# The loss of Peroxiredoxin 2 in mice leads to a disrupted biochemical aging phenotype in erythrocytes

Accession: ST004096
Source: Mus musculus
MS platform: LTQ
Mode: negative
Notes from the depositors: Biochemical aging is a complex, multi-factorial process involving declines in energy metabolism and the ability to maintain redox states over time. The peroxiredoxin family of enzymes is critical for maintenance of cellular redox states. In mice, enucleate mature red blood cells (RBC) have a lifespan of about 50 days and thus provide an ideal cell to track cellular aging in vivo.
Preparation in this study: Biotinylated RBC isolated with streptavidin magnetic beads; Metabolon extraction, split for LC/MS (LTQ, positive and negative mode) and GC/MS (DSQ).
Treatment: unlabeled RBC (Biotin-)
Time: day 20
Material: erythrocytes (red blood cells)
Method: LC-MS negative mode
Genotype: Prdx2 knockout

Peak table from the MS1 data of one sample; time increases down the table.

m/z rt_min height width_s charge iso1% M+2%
476.5 0.68 1.1e4 2 - - -
503.8 0.68 1.1e4 5 - - -
812.1 0.68 1.1e4 2 - - -
899.7 0.68 1.0e4 4 - - -
829.5 0.68 8.7e3 4 - - -
892.8 0.68 8.2e3 4 - - -
631.6 0.69 1.7e4 4 - - -
544.9 0.69 1.6e4 5 - - -
527.5 0.69 1.6e4 2 - - -
643.1 0.69 1.6e4 5 - - -
445.8 0.69 1.5e4 5 - - -
474.4 0.69 1.5e4 2 - - -
492.8 0.69 1.5e4 6 - - -
459.8 0.69 1.5e4 3 - - -
901.0 0.69 1.4e4 4 - - -
493.9 0.69 1.4e4 5 - - -
849.6 0.69 1.4e4 4 - - -
699.8 0.69 1.3e4 3 - - -
753.7 0.69 1.3e4 4 - - -
824.7 0.69 1.3e4 4 - - -
561.5 0.69 1.3e4 4 - - -
802.5 0.69 1.2e4 5 - - -
946.8 0.69 1.2e4 2 - - -
797.6 0.69 1.2e4 5 - - -
886.7 0.69 1.2e4 4 - - -
942.1 0.69 9.7e3 4 - - -
908.3 0.69 9.3e3 4 1 87 -
805.0 0.69 8.8e3 3 - - -
318.0 0.70 1.6e4 3 - - -
915.1 0.70 1.6e4 4 - - -
714.3 0.70 1.6e4 5 - - -
785.4 0.70 1.5e4 3 - - -
562.4 0.70 1.5e4 3 - - -
573.8 0.70 1.5e4 4 - - -
406.7 0.70 1.5e4 3 - - -
615.6 0.70 1.4e4 4 - - -
855.6 0.70 1.4e4 3 - - -
846.5 0.70 1.4e4 4 - - -
446.4 0.70 1.3e4 4 - - -
838.8 0.70 1.2e4 4 - - -
835.3 0.70 1.2e4 5 - - -
771.0 0.70 1.1e4 5 - - -
814.1 0.70 1.1e4 5 - - -
926.9 0.70 9.8e3 3 - - -
490.8 0.70 9.2e3 4 - - -
841.6 0.70 8.7e3 4 - - -
175.0 0.70 8.3e3 5 - - -
695.4 0.71 1.6e4 4 - - -
644.1 0.71 1.6e4 4 - - -
445.5 0.71 1.6e4 3 - - -
832.4 0.71 1.5e4 6 - - -
780.0 0.71 1.5e4 4 - - -
731.2 0.71 1.5e4 3 - - -
368.8 0.71 1.5e4 5 - - -
955.5 0.71 1.5e4 2 - - -
331.8 0.71 1.4e4 3 - - -
758.2 0.71 1.4e4 5 - - -
775.8 0.71 1.4e4 4 - - -
705.4 0.71 1.3e4 3 - - -
670.4 0.71 1.3e4 5 - - -
738.1 0.71 1.3e4 3 - - -
757.0 0.71 1.3e4 5 - - -
896.3 0.71 1.3e4 4 - - -
822.8 0.71 1.3e4 4 - - -
807.0 0.71 1.2e4 5 - - -
764.7 0.71 1.2e4 3 - - -
732.3 0.71 1.2e4 3 - - -
729.9 0.71 1.2e4 6 - - -
860.5 0.71 1.1e4 5 - - -
880.7 0.71 1.1e4 4 - - -
168.1 0.71 1.1e4 3 - - -
117.2 0.71 1.0e4 13 - - -
907.8 0.71 8.8e3 5 - - -
959.3 0.71 8.5e3 4 - - -
981.4 0.71 8.1e3 3 - - -
856.6 0.71 1.6e4 5 - - -
612.9 0.71 1.6e4 4 - - -
688.6 0.71 1.5e4 3 - - -
254.2 0.71 1.5e4 3 - - -
836.3 0.71 1.5e4 4 - - -
397.9 0.71 1.5e4 5 - - -
820.6 0.71 1.4e4 3 - - -
894.6 0.71 1.4e4 5 - - -
512.3 0.71 1.3e4 6 - - -
532.5 0.71 1.3e4 4 - - -
811.0 0.71 1.3e4 4 - - -
752.0 0.71 1.3e4 6 - - -
664.0 0.71 1.2e4 4 - - -
733.2 0.71 1.2e4 5 - - -
761.4 0.71 1.2e4 3 - - -
567.4 0.71 1.2e4 4 - - -
394.1 0.71 1.2e4 2 - - -
837.7 0.71 1.2e4 4 - - -
845.6 0.71 1.1e4 3 - - -
607.4 0.71 1.1e4 4 - - -
787.1 0.71 1.1e4 3 - - -
805.8 0.71 1.1e4 2 - - -
446.7 0.71 1.1e4 5 - - -
928.8 0.71 1.0e4 4 - - -
475.2 0.71 1.0e4 5 - - -
852.6 0.71 9.7e3 5 - - -
330.8 0.71 9.6e3 5 - - -
916.5 0.71 9.2e3 3 1 92 -
767.2 0.71 9.0e3 3 - - -
949.7 0.71 8.4e3 2 - - -
598.9 0.71 8.0e3 2 - - -
261.9 0.71 7.9e3 5 - - -
352.8 0.71 7.8e3 3 - - -
167.1 0.72 1.6e4 5 - - -
882.5 0.72 1.5e4 4 - - -
583.8 0.72 1.5e4 4 - - -
858.2 0.72 1.5e4 2 - - -
809.0 0.72 1.4e4 4 - - -
450.2 0.72 1.4e4 2 - - -
795.9 0.72 1.4e4 4 - - -
691.4 0.72 1.3e4 3 - - -
759.3 0.72 1.2e4 4 - - -
738.9 0.72 1.1e4 3 - - -
864.3 0.72 9.5e3 3 - - -
325.8 0.72 8.4e3 3 - - -
166.2 0.72 7.7e3 3 - - -
116.2 0.72 7.1e3 3 - - -
329.9 0.72 6.8e3 4 - - -
178.2 0.73 1.4e4 3 - - -
673.8 0.73 1.3e4 3 - - -
875.7 0.73 1.2e4 5 - - -
391.9 0.73 1.2e4 4 - - -
662.9 0.73 1.1e4 3 - - -
423.1 0.73 1.0e4 2 - - -
472.9 0.73 9.5e3 3 - - -
632.0 0.73 9.2e3 3 - - -
654.3 0.73 8.1e3 3 - - -
177.1 0.73 8.1e3 3 - - -
400.2 0.73 6.8e3 3 - - -
657.5 0.74 1.4e4 4 - - -
482.0 0.74 1.4e4 3 - - -
320.9 0.74 1.1e4 2 - - -
641.9 0.74 1.0e4 1 - - -
691.9 0.74 9.9e3 2 - - -
284.2 0.74 9.6e3 4 - - -
515.1 0.74 8.5e3 3 - - -
460.2 0.74 1.6e4 3 - - -
428.9 0.74 1.4e4 3 - - -
256.6 0.74 1.0e4 1 - - -
650.6 0.74 8.8e3 2 - - -
309.2 0.74 5.7e3 3 - - -
249.1 0.75 1.1e4 3 - - -
364.0 0.75 8.4e3 2 - - -
338.1 0.75 7.1e3 3 - - -
131.2 0.75 6.5e3 4 - - -
340.4 0.75 4.2e3 2 - - -
304.1 0.75 3.6e3 3 - - -
155.1 0.76 6.9e3 3 - - -
214.1 0.76 4.9e3 2 - - -
437.7 0.76 4.1e3 2 - - -
140.2 0.76 3.1e3 13 - - -
118.2 0.76 2.6e3 8 - - -
354.2 0.77 1.6e4 3 - - -
479.9 0.77 8.8e3 3 - - -
220.1 0.77 7.4e3 3 - - -
393.1 0.77 6.8e3 3 - - -
401.1 0.77 6.3e3 4 - - -
342.0 0.77 4.6e3 2 - - -
520.0 0.77 2.3e3 2 - - -
300.2 0.77 2.0e3 5 - - -
342.9 0.77 1.9e3 3 - - -
381.7 0.78 3.5e3 3 - - -
176.1 0.78 3.2e3 5 - - -
142.3 0.78 2.6e3 12 - - -
114.2 0.78 1.6e4 3 - - -
215.1 0.78 3.2e3 4 - - -
192.1 0.78 3.2e3 7 - - -
365.7 0.78 3.1e3 2 - - -
372.3 0.78 1.5e3 2 - - -
236.1 0.78 1.4e3 2 - - -
225.9 0.79 1.3e4 4 - - -
225.2 0.79 5.0e3 5 - - -
334.8 0.79 1.7e3 3 - - -
253.1 0.80 1.2e4 3 - - -
207.1 0.80 8.1e3 4 - - -
501.3 0.80 4.9e3 4 - - -
196.1 0.80 3.4e3 5 - - -
102.3 0.80 2.9e3 43 - - -
299.1 0.80 2.2e3 5 - - -
216.3 0.80 1.9e3 3 - - -
194.2 0.80 1.5e3 4 - - -
295.1 0.80 1.4e3 3 - - -
206.2 0.81 2.5e3 5 - - -
331.3 0.81 2.1e3 4 - - -
191.1 0.81 2.0e3 2 - - -
374.8 0.81 1.4e3 4 - - -
411.6 0.81 1.7e3 3 - - -
473.2 0.81 1.6e3 4 - - -
291.1 0.81 1.5e3 2 - - -
273.8 0.82 1.2e4 3 - - -
457.1 0.82 1.0e4 2 - - -
312.0 0.82 6.6e3 2 1 17 -
244.2 0.82 3.8e3 4 - - -
260.1 0.82 3.2e3 4 - - -
203.1 0.82 3.1e3 3 - - -
311.2 0.82 2.4e3 6 - - -
414.9 0.82 1.5e3 3 - - -
227.3 0.83 1.6e4 4 - - -
175.1 0.83 1.2e4 2 - - -
243.0 0.83 4.2e3 4 - - -
100.3 0.83 2.3e3 5 - - -
251.1 0.87 1.8e3 3 - - -
303.0 0.87 1.6e3 2 - - -
288.1 0.88 3.7e3 3 - - -
144.3 0.88 3.6e3 12 - - -
643.1 0.88 3.6e3 2 1 22 14
558.2 0.88 1.5e3 4 1 41 -
178.1 0.89 2.6e3 6 - - -
116.2 0.92 5.7e3 6 - - -
544.0 0.92 3.1e3 2 - - -
536.2 0.92 2.4e3 3 - - -
156.1 0.93 1.4e3 2 - - -
543.8 0.94 3.2e3 5 - - -
234.9 0.94 1.4e3 6 - - -
466.4 0.94 2.8e3 2 - - -
804.2 0.94 2.3e3 2 1 31 -
247.8 0.95 1.1e4 3 - - -
202.0 0.95 3.5e3 3 - - -
224.2 0.95 3.1e3 3 - - -
203.9 0.95 2.3e3 3 - - -
347.9 0.95 2.0e3 2 - - -
282.4 0.95 1.5e3 5 - - -
296.1 0.96 2.0e3 6 - - -
275.0 0.96 1.5e3 5 - - -
363.4 0.97 2.5e3 4 - - -
360.1 0.97 2.0e3 5 - - -
487.0 0.97 2.1e3 3 - - -
188.9 1.00 5.3e3 4 - - -
260.9 1.00 2.5e3 10 - - -
245.0 1.01 6.6e3 3 1 27 -
321.2 1.03 1.6e3 1 - - -
200.2 1.04 2.8e3 3 - - -
224.1 1.05 4.1e3 2 - - -
434.1 1.06 7.0e3 4 1 25 7
193.0 1.06 2.7e3 3 - - -
244.3 1.06 2.4e3 8 - - -
316.4 1.06 1.6e3 9 - - -
473.2 1.09 1.4e3 3 1 36 -
216.2 1.10 1.6e3 8 - - -
239.1 1.10 2.9e3 3 1 27 -
662.9 1.10 2.0e3 3 - - -
271.2 1.10 1.8e3 9 - - -
363.0 1.10 1.7e3 4 - - -
211.1 1.11 3.7e3 12 - - -
196.2 1.11 2.9e3 5 - - -
251.0 1.11 2.5e3 4 - - -
341.2 1.11 1.7e3 4 - - -
631.1 1.11 1.6e3 2 - - -
196.9 1.12 1.7e4 3 1 20 -
302.9 1.12 1.6e4 3 1 14 15
167.1 1.12 6.2e3 4 - - -
302.3 1.12 6.2e3 2 - - -
341.0 1.12 3.3e3 4 1 27 24
325.1 1.12 2.8e3 3 1 31 -
235.0 1.12 2.6e3 3 - - -
301.1 1.12 1.9e3 4 - - -
221.1 1.12 1.6e3 5 - - -
259.0 1.12 1.5e3 7 - - -
148.2 1.12 7.3e3 4 - - -
423.0 1.12 2.6e3 2 - - -
212.2 1.13 5.6e3 2 - - -
338.1 1.13 3.5e3 4 - - -
247.0 1.14 1.9e3 6 - - -
344.4 1.15 1.5e3 2 - - -
274.2 1.15 1.3e3 3 - - -
381.2 1.17 2.2e3 3 1 36 22
222.3 1.17 1.5e3 5 - - -
122.3 1.18 1.2e4 3 - - -
187.1 1.18 6.0e3 2 - - -
120.3 1.19 4.0e3 22 - - -
911.1 1.19 1.9e3 3 - - -
492.9 1.19 1.5e3 2 - - -
364.2 1.20 4.0e3 4 1 30 -
750.3 1.21 1.5e3 2 1 23 -
362.2 1.21 1.4e3 3 - - -
235.0 1.22 2.9e3 3 - - -
293.1 1.22 1.4e3 3 - - -
320.3 1.23 4.2e3 1 - - -
316.7 1.23 1.4e3 6 - - -
226.4 1.24 1.5e3 12 - - -
300.2 1.24 1.4e3 3 - - -
180.1 1.25 5.5e3 3 - - -
371.9 1.25 1.6e3 5 - - -
748.1 1.25 2.8e3 2 - - -
282.5 1.25 2.5e3 6 - - -
447.2 1.25 2.1e3 2 1 16 24
373.4 1.25 1.8e3 4 - - -
769.1 1.25 1.6e3 2 1 34 -
566.2 1.26 2.9e3 4 1 37 -
367.4 1.26 1.4e3 5 1 29 -
242.1 1.27 5.8e3 2 - - -
236.1 1.27 4.9e3 2 - - -
326.2 1.27 2.6e3 2 1 35 28
532.9 1.27 1.6e3 5 1 43 -
229.8 1.28 1.4e4 2 - - -
214.1 1.28 4.9e3 4 - - -
181.1 1.28 4.6e3 2 - - -
252.0 1.28 2.1e3 3 - - -
264.1 1.28 1.6e3 10 - - -
355.1 1.28 1.6e3 3 - - -
375.0 1.28 1.5e3 3 1 26 -
396.9 1.30 2.4e3 2 - - -
696.4 1.30 2.0e3 2 - - -
156.3 1.31 2.2e3 21 - - -
396.5 1.31 1.9e3 3 - - -
540.1 1.32 3.2e3 1 1 16 -
683.1 1.32 3.1e3 2 - - -
993.5 1.32 2.1e3 2 - - -
679.8 1.32 1.6e3 2 - - -
706.7 1.32 1.4e3 2 - - -
684.0 1.32 2.7e3 2 1 33 -
349.9 1.32 2.7e3 4 - - -
692.1 1.32 1.5e3 2 1 58 -
274.2 1.34 1.5e4 2 1 15 -
224.2 1.34 5.0e3 2 - - -
178.1 1.34 1.7e3 10 - - -
260.4 1.34 1.4e3 9 - - -
329.0 1.35 1.5e3 8 - - -
289.0 1.36 3.1e3 2 1 17 -
286.6 1.36 2.8e3 2 1 26 -
309.1 1.36 1.6e3 2 - - -
342.8 1.36 1.6e3 2 - - -
466.0 1.37 1.5e4 2 1 26 12
144.3 1.37 5.9e3 4 - - -
279.0 1.37 3.7e3 2 1 31 -
306.1 1.37 2.2e3 5 - - -
304.3 1.37 2.0e3 3 - - -
375.1 1.37 1.4e3 3 - - -
407.0 1.38 5.8e3 2 1 16 12
262.0 1.38 1.5e3 2 - - -
222.9 1.38 1.4e4 2 - - -
670.1 1.39 3.4e3 2 1 45 16
266.9 1.41 8.2e3 2 1 21 -
376.2 1.41 2.5e3 2 - - -
305.2 1.41 1.8e3 2 - - -
459.2 1.41 1.6e3 3 - - -
402.3 1.41 4.8e3 2 1 33 21
178.3 1.41 4.6e3 3 - - -
289.1 1.41 2.1e3 2 - - -
372.8 1.41 1.7e3 3 1 36 -
272.2 1.41 1.6e3 3 - - -
192.1 1.41 1.6e3 3 - - -
559.0 1.41 1.5e3 3 - - -
388.9 1.41 1.4e3 3 - - -
130.2 1.42 1.4e4 2 - - -
261.0 1.42 2.6e3 7 - - -
233.0 1.42 2.6e3 4 - - -
362.1 1.42 1.6e3 3 - - -
425.1 1.42 1.5e3 2 - - -
270.1 1.43 3.3e3 3 - - -
285.5 1.43 2.1e3 3 - - -
377.0 1.44 1.3e4 1 1 23 -
188.1 1.44 3.9e3 4 - - -
176.1 1.44 3.2e3 3 - - -
286.1 1.44 2.3e3 2 - - -
350.0 1.44 1.3e3 5 - - -
122.3 1.44 1.3e4 7 - - -
207.1 1.44 2.3e3 4 - - -
363.1 1.44 1.6e3 5 - - -
168.1 1.45 5.1e3 3 - - -
316.7 1.45 1.7e3 11 - - -
544.9 1.45 1.3e3 1 - - -
652.1 1.46 1.4e3 4 1 46 -
238.1 1.47 2.5e3 2 - - -
512.2 1.48 2.2e3 2 - - -
244.8 1.50 3.1e3 3 - - -
267.1 1.51 1.1e4 2 1 22 -
228.0 1.51 6.6e3 2 - - -
302.1 1.51 3.5e3 2 1 25 -
378.1 1.51 2.7e3 2 - - -
379.2 1.51 1.4e3 3 - - -
194.1 1.52 1.6e3 8 - - -
363.1 1.53 7.8e3 2 - - -
242.1 1.53 2.5e3 4 - - -
208.2 1.53 1.6e3 8 - - -
259.2 1.54 5.5e3 2 1 24 -
237.1 1.54 3.9e3 2 - - -
355.0 1.54 3.3e3 2 - - -
353.3 1.56 1.7e3 2 - - -
329.1 1.57 1.5e3 7 - - -
160.3 1.58 1.5e3 2 - - -
236.1 1.61 3.2e3 2 - - -
420.2 1.62 4.9e3 4 1 20 14
183.0 1.64 1.2e4 4 - - -
260.6 1.64 2.0e3 8 - - -
344.5 1.64 1.7e3 6 - - -
122.3 1.64 1.6e4 6 - - -
274.1 1.64 1.4e3 4 - - -
244.9 1.65 2.4e3 4 - - -
193.1 1.66 2.1e3 4 - - -
190.2 1.67 4.9e3 2 - - -
228.1 1.67 3.5e3 3 - - -
662.1 1.67 3.2e3 3 1 53 -
300.7 1.67 1.6e3 4 - - -
160.2 1.67 1.5e3 3 - - -
